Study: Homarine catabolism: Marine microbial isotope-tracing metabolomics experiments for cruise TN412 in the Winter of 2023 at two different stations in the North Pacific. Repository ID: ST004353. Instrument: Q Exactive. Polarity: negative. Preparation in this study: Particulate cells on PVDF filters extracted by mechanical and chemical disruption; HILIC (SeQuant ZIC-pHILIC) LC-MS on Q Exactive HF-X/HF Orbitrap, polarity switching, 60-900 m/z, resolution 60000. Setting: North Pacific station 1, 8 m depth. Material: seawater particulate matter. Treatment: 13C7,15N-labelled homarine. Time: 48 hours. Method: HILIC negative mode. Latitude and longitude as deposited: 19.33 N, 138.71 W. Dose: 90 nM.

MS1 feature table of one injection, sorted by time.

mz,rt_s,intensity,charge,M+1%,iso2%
217.030,681,8.0e4,-,-,-
126.903,681,6.4e4,-,-,-
134.864,681,6.1e4,-,-,-
136.877,681,4.6e4,-,-,-
121.943,681,4.5e4,-,-,-
138.874,681,3.9e4,-,-,-
201.076,681,3.5e4,-,-,-
130.956,681,3.5e4,-,-,-
242.103,681,3.4e4,-,-,-
116.034,681,2.2e4,-,-,-
197.808,682,6.0e4,-,-,-
129.055,682,5.3e4,-,-,-
160.841,682,5.0e4,-,-,-
162.838,682,4.5e4,-,-,-
143.070,682,4.3e4,-,-,-
187.061,682,3.2e4,-,-,-
93.018,682,3.1e4,-,-,-
134.917,682,3.0e4,-,-,-
61.027,683,5.2e4,-,-,-
157.011,683,4.1e4,-,-,-
172.007,683,3.8e4,-,-,-
151.039,685,3.6e4,-,-,-
157.050,685,2.6e4,-,-,-
346.872,686,5.0e4,-,-,-
211.277,686,4.6e4,-,-,-
239.140,686,4.3e4,-,-,-
212.877,686,3.7e4,-,-,-
256.236,688,7.5e4,-,-,-
284.268,688,7.0e4,-,-,-
212.017,688,5.8e4,-,-,-
140.965,688,4.7e4,-,-,-
99.008,688,3.1e4,-,-,-
440.861,689,2.1e5,-,-,-
140.933,689,1.9e5,-,-,-
392.855,689,1.9e5,-,-,-
240.882,689,1.7e5,-,-,-
103.998,689,1.6e5,-,-,-
76.958,689,1.6e5,-,-,-
184.967,689,1.5e5,-,-,-
288.888,689,1.5e5,-,-,-
